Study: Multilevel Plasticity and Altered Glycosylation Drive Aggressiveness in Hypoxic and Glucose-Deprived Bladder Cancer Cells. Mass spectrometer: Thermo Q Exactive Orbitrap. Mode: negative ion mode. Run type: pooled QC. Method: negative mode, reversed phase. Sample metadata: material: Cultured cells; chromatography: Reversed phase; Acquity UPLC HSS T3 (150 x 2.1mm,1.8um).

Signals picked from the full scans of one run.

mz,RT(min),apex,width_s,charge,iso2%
235.9267,1.52,4.0e5,59,-,-
113.9881,1.52,6.7e4,16,-,-
161.0452,1.54,2.5e5,7,-,-
204.8638,1.54,1.4e5,35,-,-
290.8045,1.54,7.4e4,30,-,-
247.9244,1.54,5.8e4,5,-,-
283.0695,1.57,4.7e5,4,-,-
153.9119,1.57,9.2e4,37,-,-
341.8189,1.57,6.7e4,22,-,-
254.8537,1.57,6.2e4,12,-,-
257.9137,1.57,5.5e4,10,-,-
184.9437,1.59,2.9e5,111,-,-
232.9154,1.59,1.3e5,34,-,-
378.8465,1.59,7.7e4,28,-,-
198.8810,1.59,5.2e4,7,-,-
275.8808,1.61,1.8e5,56,-,-
264.8824,1.61,1.2e5,63,-,-
288.8074,1.61,9.8e4,71,-,-
142.8753,1.61,9.1e4,51,-,-
128.9588,1.61,7.8e4,50,-,-
359.8725,1.61,5.7e4,16,-,-
191.8623,1.61,5.1e4,11,-,-
225.0021,1.63,6.9e5,8,-,-
180.9125,1.63,2.9e5,118,-,-
252.9974,1.63,2.6e5,9,-,-
205.9359,1.63,1.9e5,63,-,-
306.7736,1.63,1.4e5,35,-,-
263.8902,1.63,1.1e5,22,-,-
291.8668,1.63,8.2e4,46,-,-
155.0264,1.63,6.7e4,20,-,-
246.8489,1.63,5.8e4,8,-,-
226.9277,1.65,2.7e5,89,-,-
281.8557,1.65,1.4e5,59,-,-
308.7707,1.65,1.3e5,29,-,-
225.9163,1.65,1.1e5,5,-,-
299.8254,1.65,9.2e4,37,-,-
375.8450,1.65,9.1e4,35,-,-
248.9101,1.65,8.3e4,46,-,-
246.9271,1.65,7.1e4,37,-,-
233.8798,1.65,5.1e4,8,-,-
179.9361,1.67,5.2e5,84,-,-
226.9185,1.67,5.0e5,100,-,-
208.9172,1.67,1.7e5,39,-,-
152.9040,1.67,1.3e5,63,-,-
174.8287,1.67,1.2e5,54,-,-
226.9659,1.67,9.1e4,28,-,-
243.9089,1.67,6.7e4,29,-,-
326.9046,1.67,6.6e4,10,-,-
209.9355,1.67,5.4e4,12,-,-
231.8716,1.70,1.5e5,50,-,-
129.0186,1.70,1.2e5,16,-,-
234.8563,1.70,1.0e5,46,-,-
313.8137,1.70,8.5e4,46,-,-
142.8680,1.70,7.5e4,31,-,-
299.9743,1.72,6.2e5,5,-,-
131.0343,1.72,4.4e5,7,-,-
261.0560,1.72,2.6e5,4,-,-
308.9954,1.72,2.3e5,5,-,-
232.8592,1.72,2.0e5,30,-,-
238.8589,1.72,1.4e5,55,-,-
240.8560,1.72,1.1e5,63,-,-
187.8521,1.72,1.0e5,47,-,-
189.8492,1.72,5.6e4,31,-,-
196.9439,1.74,1.1e5,186,-,-
325.8636,1.74,6.9e4,24,-,-
156.9485,1.76,5.3e4,22,-,-
214.8921,1.78,1.4e5,73,-,-
409.0077,1.78,1.0e5,7,-,-
252.8302,1.78,7.0e4,25,-,-
201.8481,1.78,5.7e4,14,-,-
115.0392,1.81,6.0e5,481,-,-
87.9243,1.81,1.6e5,299,-,-
359.9970,1.81,5.9e4,9,-,-
289.7966,1.83,1.0e5,30,-,-
318.7995,1.83,8.4e4,35,-,-
226.8624,1.83,7.4e4,88,-,-
101.9240,1.83,5.3e4,11,-,-
285.9096,1.85,1.4e5,74,-,-
295.9063,1.85,8.7e4,67,-,-
262.9221,1.85,7.9e4,28,-,-
208.0983,1.85,5.9e4,18,-,-
245.1150,1.87,2.4e5,7,-,-
194.8896,1.87,8.5e4,75,-,-
309.8610,1.87,8.3e4,25,-,-
297.8283,1.89,2.5e5,32,-,-
326.8534,1.89,1.6e5,163,-,-
209.0092,1.89,1.1e5,5,-,-
198.9365,1.89,7.7e4,68,-,-
303.9131,1.89,7.2e4,8,-,-
216.8839,1.89,6.3e4,8,-,-
311.8344,1.89,6.3e4,11,-,-
317.8234,1.89,6.2e4,12,-,-
243.9186,1.89,5.8e4,18,-,-
224.9213,1.92,2.6e5,81,-,-
161.9253,1.92,1.7e5,229,-,-
267.9114,1.92,1.6e5,34,-,-
211.9083,1.92,1.3e5,82,-,-
279.8625,1.92,9.2e4,18,-,-
376.8145,1.92,8.5e4,13,-,-
456.7893,1.92,8.2e4,11,-,-
242.8767,1.92,8.0e4,25,-,-
465.8210,1.92,7.1e4,12,-,-
315.8054,1.92,6.6e4,21,-,-
257.9138,1.92,6.4e4,11,-,-
299.8833,1.92,5.7e4,9,-,-
307.8571,1.94,6.6e5,123,-,-
291.8847,1.94,3.3e5,32,-,-
784.1531,1.94,1.5e5,5,-,-
163.9410,1.94,1.5e5,68,-,-
354.8928,1.94,9.4e4,12,-,-
289.8866,1.94,9.1e4,76,-,-
137.9095,1.94,7.8e4,34,-,-
336.8810,1.94,7.6e4,12,-,-
434.8682,1.94,6.2e4,8,-,-
217.8780,1.94,5.0e4,8,-,-
224.8666,1.96,4.2e5,229,-,-
134.0465,1.96,1.9e5,5,-,-
305.8618,1.96,9.9e4,72,-,-
135.9458,1.96,8.6e4,67,-,-
174.9634,1.96,6.3e4,32,-,-
134.9873,1.98,5.1e5,172,-,-
335.8933,1.98,1.5e5,12,-,-
326.9058,1.98,1.3e5,13,-,-
136.8715,1.98,1.0e5,113,-,-
143.0345,1.98,7.5e4,10,-,-
113.9881,1.98,7.1e4,14,-,-
144.9088,1.98,6.8e4,55,-,-
329.9889,2.00,7.0e5,5,-,-
268.0183,2.00,5.1e5,5,-,-
312.0143,2.00,4.8e5,5,-,-
187.0611,2.00,1.1e5,12,-,-
159.0658,2.00,7.4e4,20,-,-
244.9761,2.02,2.5e5,4,-,-
246.9659,2.02,2.1e5,35,-,-
218.9706,2.02,1.5e5,108,-,-
259.1309,2.02,1.5e5,6,-,-
296.9486,2.02,1.0e5,114,-,-
150.9717,2.02,9.3e4,26,-,-
189.8430,2.02,7.7e4,16,-,-
127.0393,2.02,7.0e4,32,-,-
96.9640,2.02,6.7e4,8,-,-
96.9537,2.02,6.2e4,16,-,-
150.9928,2.05,8.1e4,46,-,-
120.8981,2.05,6.8e4,83,-,-
178.9899,2.07,2.1e5,26,-,-
154.9738,2.07,5.8e4,26,-,-
181.0504,2.09,4.4e5,4,-,-
256.8941,2.09,8.5e4,62,-,-
241.8833,2.09,8.2e4,24,-,-
96.9643,2.09,7.0e4,13,-,-
369.8619,2.09,6.6e4,13,-,-
308.7707,2.09,6.2e4,16,-,-
326.8437,2.11,1.8e5,91,-,-
306.8602,2.11,1.2e5,139,-,-
134.9139,2.11,7.2e4,62,-,-
252.9976,2.11,7.0e4,17,-,-
246.9270,2.11,6.1e4,26,-,-
341.8194,2.11,5.9e4,11,-,-
203.0926,2.11,5.9e4,10,-,-
149.0273,2.13,3.8e5,5,-,-
263.8897,2.13,7.9e4,18,-,-
225.9093,2.13,6.9e4,32,-,-
299.8834,2.13,5.7e4,11,-,-
117.0549,2.16,2.2e5,32,-,-
187.8461,2.16,1.2e5,29,-,-
174.9426,2.16,1.1e5,29,-,-
214.8618,2.16,1.1e5,26,-,-
437.8150,2.16,8.7e4,30,-,-
311.8344,2.16,8.2e4,29,-,-
189.0767,2.16,8.1e4,13,-,-
174.9634,2.16,7.2e4,25,-,-
190.9132,2.16,7.1e4,16,-,-
146.9278,2.16,6.3e4,20,-,-
257.9136,2.16,5.8e4,21,-,-
359.8722,2.16,5.0e4,11,-,-
205.9159,2.18,7.1e4,13,-,-
161.8843,2.18,5.7e4,9,-,-
214.8981,2.20,1.1e5,122,-,-
217.8781,2.20,7.9e4,32,-,-
146.9480,2.20,6.8e4,40,-,-
316.8254,2.20,6.5e4,13,-,-
375.8451,2.20,6.2e4,17,-,-
302.8710,2.22,7.6e4,37,-,-
234.9173,2.24,8.6e4,80,-,-
262.9221,2.24,6.0e4,16,-,-
277.9160,2.24,5.5e4,11,-,-
243.9090,2.27,6.7e4,17,-,-
103.0392,2.29,1.6e5,17,-,-
201.0770,2.29,1.1e5,17,-,-
139.9775,2.31,5.7e4,12,-,-
289.0730,2.33,4.7e5,5,-,-
243.0337,2.33,1.1e5,13,-,-
152.9040,2.33,8.7e4,13,-,-
162.9824,2.33,8.7e4,57,-,-
218.9315,2.33,6.8e4,60,-,-
146.0243,2.33,5.6e4,11,-,-
258.9920,2.35,9.3e4,7,-,-
113.9881,2.35,6.0e4,26,-,-
145.0865,2.38,2.3e5,13,-,-
174.9477,2.38,1.5e5,117,-,-
190.9432,2.38,6.9e4,63,-,-
148.9425,2.38,5.9e4,24,-,-
137.0238,2.40,2.6e5,13,-,-
157.0502,2.40,9.6e4,18,-,-
310.9507,2.42,5.9e5,5,-,-
294.9782,2.42,4.1e5,5,-,-
298.9999,2.42,3.2e5,5,-,-
203.0927,2.42,1.6e5,9,-,-
199.0975,2.42,5.2e4,9,-,-
320.9029,2.44,5.5e4,8,-,-
219.1757,2.44,5.5e4,12,-,-
178.9909,2.46,1.6e5,25,-,-
143.0708,2.51,3.5e5,42,-,-
178.9671,2.51,1.5e5,92,-,-
214.8912,2.51,1.1e5,14,-,-
178.9857,2.51,9.8e4,12,-,-
187.8485,2.51,7.8e4,11,-,-
80.9738,2.51,6.5e4,37,-,-
326.9048,2.51,6.3e4,17,-,-
106.9922,2.53,3.2e5,208,-,-
305.9108,2.53,6.4e4,16,-,-
231.9321,2.55,2.8e5,304,-,-
101.9240,2.55,7.1e4,21,-,-
309.8686,2.55,5.7e4,17,-,-
84.9896,2.57,1.5e5,26,-,-
215.0928,2.57,1.1e5,36,-,-
129.0186,2.57,6.3e4,12,-,-
354.9770,2.59,3.9e5,7,-,-
339.0046,2.59,2.7e5,7,-,-
343.0263,2.59,2.5e5,7,-,-
315.0315,2.59,2.3e5,5,-,-
323.0288,2.59,8.3e4,9,-,-
179.0414,2.59,6.5e4,29,-,-
213.9641,2.62,2.5e5,7,-,-
356.8931,2.62,8.1e4,134,-,-
187.8524,2.62,7.6e4,49,-,-
310.9033,2.62,7.1e4,39,-,-
178.9235,2.62,6.4e4,12,-,-
185.0819,2.64,2.1e5,14,-,-
167.0380,2.64,1.7e5,12,-,-
205.1083,2.64,9.4e4,11,-,-
257.9549,2.64,8.1e4,76,-,-
146.0242,2.64,7.6e4,32,-,-
176.9691,2.64,6.3e4,8,-,-
199.8942,2.64,6.3e4,11,-,-
253.0761,2.66,2.6e5,8,-,-
328.8862,2.66,9.1e4,162,-,-
115.0756,2.66,8.3e4,17,-,-
161.9330,2.66,7.6e4,32,-,-
199.0976,2.68,9.1e4,59,-,-
178.9850,2.68,9.0e4,13,-,-
230.9966,2.68,6.6e4,11,-,-
273.0078,2.70,3.9e5,5,-,-
257.0353,2.70,2.4e5,7,-,-
261.0569,2.70,1.8e5,5,-,-
214.8913,2.70,1.1e5,12,-,-
230.9646,2.70,1.0e5,206,-,-
111.0079,2.70,8.1e4,9,-,-
369.8429,2.70,7.3e4,20,-,-
387.8597,2.70,6.5e4,8,-,-
310.7934,2.70,6.4e4,8,-,-
441.1896,2.73,5.9e5,5,-,-
238.9576,2.73,1.3e5,124,-,-
258.9528,2.73,6.7e4,34,-,-
228.0647,2.73,6.1e4,16,-,-
135.0445,2.75,1.4e5,30,-,-
437.8148,2.75,6.0e4,11,-,-
217.1084,2.77,2.2e5,5,-,-
268.8748,2.77,8.8e4,34,-,-
190.9354,2.77,7.5e4,17,-,-
362.8762,2.77,6.7e4,9,-,-
211.0978,2.79,2.1e5,9,-,-
179.0347,2.79,1.5e5,13,-,-
178.9855,2.79,1.2e5,17,-,-
194.9898,2.79,1.0e5,123,-,-
187.8465,2.79,8.1e4,106,-,-
246.9270,2.79,7.0e4,54,-,-
214.8607,2.79,7.0e4,22,-,-
190.9136,2.79,5.5e4,14,-,-
246.8488,2.79,5.4e4,9,-,-
149.0239,2.81,8.2e4,13,-,-
278.9032,2.84,2.9e5,176,-,-
168.0299,2.84,1.0e5,16,-,-
270.9131,2.84,7.1e4,63,-,-
261.1353,2.86,3.1e5,5,-,-
187.8519,2.86,7.1e4,20,-,-
341.8377,2.86,5.6e4,10,-,-
200.1293,2.88,3.7e5,5,-,-
127.0757,2.88,1.9e5,11,-,-
175.0974,2.88,9.7e4,20,-,-
270.9921,2.88,7.7e4,7,-,-
316.8258,2.88,7.3e4,45,-,-
387.8434,2.88,6.2e4,26,-,-
165.0553,2.90,4.7e5,7,-,-
168.9890,2.90,6.6e4,16,-,-
449.8494,2.90,6.2e4,8,-,-
178.9202,2.90,6.2e4,25,-,-
260.9327,2.90,5.5e4,12,-,-
162.9824,2.92,7.1e4,12,-,-
148.9424,2.92,6.4e4,34,-,-
302.8708,2.92,5.5e4,11,-,-
268.9195,2.94,1.1e5,186,-,-
297.9319,2.94,8.2e4,135,-,-
171.8708,2.94,7.7e4,35,-,-
424.7847,2.94,6.7e4,31,-,-
288.9283,2.94,6.3e4,12,-,-
343.1411,2.97,2.9e5,8,-,-
121.9059,2.97,6.4e4,29,-,-
123.9457,2.99,2.7e5,221,-,-
145.0865,2.99,2.3e5,12,-,-
119.9144,2.99,1.6e5,280,-,-
283.8761,2.99,8.0e4,42,-,-
333.7927,2.99,6.9e4,50,-,-
305.8618,2.99,6.2e4,16,-,-
146.9479,2.99,6.1e4,16,-,-
150.9927,2.99,5.7e4,16,-,-
119.9382,2.99,5.0e4,10,-,-
178.9923,3.01,1.2e5,46,-,-
190.9354,3.01,7.4e4,16,-,-
161.9330,3.01,6.6e4,18,-,-
310.7934,3.01,5.9e4,10,-,-
336.8598,3.03,3.3e5,233,-,-
297.1353,3.03,1.1e5,8,-,-
303.0184,3.03,9.4e4,18,-,-
358.9739,3.03,6.5e4,41,-,-
325.8345,3.05,1.3e5,294,-,-
287.0460,3.05,8.2e4,9,-,-
324.8801,3.05,7.7e4,34,-,-
329.8457,3.05,7.4e4,70,-,-
207.9762,3.05,7.2e4,16,-,-
163.0398,3.05,6.8e4,22,-,-
169.8737,3.05,6.0e4,27,-,-
258.9168,3.08,3.8e5,305,-,-
380.8670,3.08,2.9e5,185,-,-
189.1132,3.08,2.1e5,9,-,-
323.8597,3.08,1.1e5,203,-,-
214.8913,3.08,1.0e5,20,-,-
235.9610,3.08,1.0e5,208,-,-
311.8711,3.08,7.0e4,52,-,-
174.9494,3.10,1.0e5,38,-,-
134.8745,3.10,8.7e4,109,-,-
208.0982,3.10,7.5e4,71,-,-
154.0869,3.12,3.4e5,9,-,-
252.8303,3.12,1.1e5,245,-,-
322.8925,3.12,8.8e4,72,-,-
123.0080,3.12,8.0e4,123,-,-
287.0235,3.14,6.7e5,5,-,-
271.0511,3.16,3.6e5,5,-,-
209.0797,3.16,2.8e5,5,-,-
275.0729,3.16,2.4e5,5,-,-
125.0965,3.16,2.2e5,5,-,-
372.9896,3.16,6.9e4,14,-,-
281.0109,3.18,5.2e5,7,-,-
253.0158,3.18,2.0e5,5,-,-
396.8391,3.18,1.2e5,176,-,-
175.9512,3.18,7.4e4,13,-,-
316.8705,3.18,6.3e4,9,-,-
165.9395,3.18,6.2e4,35,-,-
253.0760,3.21,1.3e5,9,-,-
318.7994,3.21,1.1e5,239,-,-
178.9855,3.21,1.0e5,13,-,-
178.9236,3.21,8.4e4,35,-,-
193.0505,3.21,8.1e4,14,-,-
146.0242,3.21,7.8e4,21,-,-
216.8853,3.21,7.4e4,77,-,-
129.0186,3.21,6.3e4,8,-,-
192.9496,3.21,6.3e4,51,-,-
407.7930,3.21,6.1e4,13,-,-
229.9595,3.23,2.5e5,201,-,-
324.8473,3.23,1.6e5,224,-,-
183.1025,3.23,1.0e5,55,-,-
187.8524,3.23,8.7e4,38,-,-
243.1244,3.23,7.8e4,8,-,-
198.9077,3.23,7.3e4,14,-,-
173.1181,3.25,4.3e5,8,-,-
242.0409,3.25,4.1e5,4,-,-
122.9872,3.25,1.8e5,229,-,-
297.8390,3.25,1.7e5,270,-,-
256.8390,3.25,9.2e4,214,-,-
309.8686,3.25,7.5e4,8,-,-
187.8540,3.25,6.0e4,17,-,-
280.9417,3.27,3.2e5,194,-,-
269.9370,3.27,1.6e5,187,-,-
178.9703,3.27,1.1e5,127,-,-
242.8765,3.27,9.5e4,187,-,-
156.8949,3.27,9.2e4,201,-,-
214.8694,3.27,8.2e4,68,-,-
212.9583,3.27,7.7e4,102,-,-
124.8850,3.27,6.8e4,26,-,-
125.8724,3.27,6.0e4,22,-,-
306.7736,3.29,9.4e4,267,-,-
214.8638,3.29,9.0e4,59,-,-
118.0039,3.29,7.4e4,25,-,-
129.9907,3.29,6.1e4,10,-,-
182.9546,3.32,6.4e5,199,-,-
200.9654,3.32,4.2e5,191,-,-
167.9727,3.32,3.7e5,207,-,-
278.9436,3.32,1.8e5,221,-,-
308.8994,3.32,1.5e5,189,-,-
267.9223,3.32,1.4e5,170,-,-
